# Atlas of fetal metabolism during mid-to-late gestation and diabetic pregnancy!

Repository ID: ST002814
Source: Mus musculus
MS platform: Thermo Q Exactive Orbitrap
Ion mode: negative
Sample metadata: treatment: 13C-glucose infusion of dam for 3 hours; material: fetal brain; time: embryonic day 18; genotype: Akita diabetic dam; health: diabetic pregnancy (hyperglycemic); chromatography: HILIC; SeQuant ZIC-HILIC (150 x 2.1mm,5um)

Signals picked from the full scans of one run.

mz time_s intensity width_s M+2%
397.1670 727 3.2e4 16 -
459.2779 727 3.1e4 13 -
427.1269 727 2.7e4 16 -
453.1239 727 2.6e4 16 -
267.0358 727 2.6e4 20 -
245.0538 727 2.5e4 16 -
281.0303 727 2.4e4 16 -
381.2025 727 2.4e4 34 -
437.1468 727 2.2e4 16 -
515.2473 727 2.0e4 13 -
100.9322 727 2.0e4 16 -
170.0811 727 2.0e4 225 -
385.0154 727 1.9e4 13 -
199.0688 727 1.8e4 16 -
301.0643 727 1.8e4 20 -
329.1590 727 1.8e4 13 -
277.0563 727 1.6e4 17 -
417.1537 727 1.6e4 13 -
581.2185 727 1.4e4 13 -
99.9243 727 1.4e4 31 -
197.9568 727 1.4e4 93 -
158.0810 727 1.4e4 114 -
199.0967 727 1.2e4 312 -
143.0811 727 1.2e4 16 -
308.0987 727 1.2e4 13 -
170.9957 730 1.4e5 86 -
145.1426 730 1.0e5 10 -
238.1270 730 6.6e4 33 -
406.9015 730 6.4e4 75 -
293.1755 730 4.1e4 40 -
457.0191 730 3.7e4 16 -
201.0325 730 2.5e4 16 -
143.9143 730 2.4e4 122 -
95.0036 730 2.3e4 265 -
139.0057 730 2.2e4 79 -
188.0919 730 2.1e4 43 -
345.0590 730 2.0e4 20 -
196.9091 730 1.5e4 31 -
226.1078 730 1.3e4 30 -
304.0668 734 7.3e4 16 -
510.1157 734 6.3e4 23 -
462.0027 734 5.5e4 13 -
526.0943 734 4.9e4 13 -
286.0565 734 2.7e4 19 -
159.0651 734 2.1e4 400 -
138.9862 734 1.6e4 201 -
110.0230 737 1.7e5 10 -
440.0203 737 1.1e5 33 -
488.1358 737 1.1e5 16 -
358.0177 737 1.1e5 30 -
504.1139 737 6.7e4 16 -
490.1239 737 6.6e4 16 -
707.0743 737 5.2e4 23 -
553.1321 737 5.1e4 30 -
461.9888 737 4.0e4 33 -
386.0072 737 3.6e4 36 -
380.0001 737 2.6e4 33 -
532.5378 737 2.3e4 16 -
86.0231 737 2.1e4 156 -
209.0083 737 2.1e4 16 -
477.9658 737 1.9e4 23 -
185.1537 737 1.7e4 219 -
236.1730 737 1.3e4 318 -
122.0315 737 1.3e4 381 -
523.9937 737 1.3e4 23 -
148.0602 737 1.2e4 57 -
685.0965 740 1.6e5 20 -
182.8959 740 1.0e5 33 -
440.0071 740 8.7e4 30 -
319.9792 740 8.3e4 20 -
194.0288 740 8.2e4 33 -
301.9112 740 7.7e4 20 -
423.0385 740 7.4e4 23 -
701.0615 740 7.2e4 20 -
150.5208 740 5.7e4 16 -
723.0434 740 4.0e4 20 -
159.4720 740 3.0e4 16 -
478.0040 740 2.2e4 16 -
302.1233 740 1.9e4 20 -
160.0242 740 1.8e4 70 -
172.0240 740 1.7e4 30 -
126.0295 740 1.6e4 216 -
269.2117 740 1.5e4 23 -
80.2664 740 1.5e4 13 -
122.0234 740 1.3e4 201 -
261.1491 740 1.2e4 167 -
137.5312 743 1.8e5 20 -
71.2378 743 1.6e5 13 -
984.1804 743 1.5e5 13 15
172.0603 743 1.5e5 20 -
80.0155 743 1.4e5 20 -
679.0801 743 1.4e5 20 16
502.0120 743 1.2e5 23 -
94.9916 743 1.2e5 61 -
284.0403 743 1.1e5 20 -
380.0281 743 1.1e5 16 -
196.0604 743 1.0e5 23 -
531.1487 743 9.4e4 26 -
173.0079 743 8.3e4 20 -
182.9546 743 8.2e4 173 -
665.0918 743 7.9e4 16 -
398.0383 743 7.8e4 23 -
852.2176 743 5.3e4 16 -
71.2367 743 4.6e4 13 -
417.9918 743 4.5e4 13 -
761.0889 743 4.2e4 16 -
73.6803 743 4.1e4 16 -
362.0177 743 4.1e4 20 -
510.5543 743 3.7e4 13 -
129.0277 743 3.7e4 16 -
687.0717 743 3.3e4 16 -
107.5207 743 3.3e4 13 -
71.3493 743 3.2e4 13 -
213.0632 743 3.0e4 16 -
346.0580 743 2.8e4 16 -
513.5561 743 2.5e4 16 -
75.5128 743 2.5e4 16 -
874.1983 743 2.5e4 16 -
258.0612 743 2.2e4 13 -
110.0196 743 2.1e4 13 -
129.5156 743 2.0e4 17 -
579.9896 743 1.8e4 16 -
226.9532 743 1.7e4 116 -
137.0231 743 1.4e4 81 -
137.0343 743 1.2e4 365 -
152.0704 743 1.2e4 96 -
342.0312 746 2.2e5 26 14
319.9145 746 2.0e5 17 -
358.0083 746 1.4e5 26 -
319.9035 746 1.3e5 23 -
183.0276 746 1.1e5 43 -
320.0923 746 8.3e4 23 -
302.1889 746 7.0e4 20 -
362.0300 746 4.8e4 26 -
159.5793 746 3.7e4 16 -
501.0161 746 3.4e4 23 -
195.0322 746 3.0e4 33 -
535.9946 746 2.4e4 26 -
783.0677 746 2.1e4 16 -
73.6792 746 1.9e4 16 -
739.1060 746 1.8e4 13 -
533.1722 746 1.7e4 13 -
446.0172 746 1.7e4 26 -
126.0547 746 1.6e4 33 -
142.9949 746 1.3e4 30 -
237.1335 746 1.2e4 113 -
250.1443 746 1.2e4 150 -
364.0255 750 2.2e5 33 -
815.2423 750 9.4e4 17 -
320.0195 750 3.4e4 23 -
521.5463 750 2.1e4 16 -
241.2167 750 1.8e4 401 -
77.0131 750 1.2e4 61 -
364.0131 753 8.8e4 30 -
837.2222 753 5.9e4 17 -
360.0419 753 3.2e4 30 -
385.9950 753 2.6e4 30 -
859.2029 753 2.5e4 13 -
105.9345 753 2.4e4 454 -
554.1014 753 1.7e4 14 -
213.0774 753 1.6e4 189 -
705.2608 753 1.6e4 14 -
263.4747 753 1.3e4 40 -
557.9766 753 1.3e4 14 -
516.1567 757 1.4e5 20 -
94.9916 757 1.3e5 20 -
668.2843 757 6.0e4 14 -
538.1389 757 5.2e4 17 -
690.2670 757 3.8e4 17 -
592.1499 757 3.7e4 17 -
379.9894 757 3.1e4 30 -
532.1191 757 3.1e4 17 -
516.1398 757 2.9e4 17 -
518.1298 757 1.9e4 14 -
614.1317 757 1.8e4 14 -
144.0653 757 1.3e4 374 -
195.9048 760 1.1e5 83 -
272.8828 760 1.1e5 79 -
156.0766 760 2.6e4 27 -
273.8827 760 2.1e4 76 -
94.9689 760 1.7e4 46 -
369.1970 763 1.2e5 20 -
347.2153 763 1.1e5 24 -
271.0809 763 6.7e4 30 -
174.1007 763 5.9e4 27 -
384.1916 763 5.4e4 27 -
192.9105 763 3.6e4 83 -
173.1272 763 3.6e4 23 -
391.1792 763 3.4e4 24 -
319.0627 763 3.2e4 17 -
211.0592 763 3.0e4 30 -
362.1472 763 2.7e4 27 -
196.9024 763 2.6e4 76 -
411.0889 763 2.6e4 44 -
336.8977 763 2.6e4 108 -
521.3264 763 2.5e4 17 -
369.1848 763 2.4e4 20 -
251.0935 763 2.1e4 24 -
445.1921 763 2.0e4 17 -
173.0421 763 1.8e4 41 -
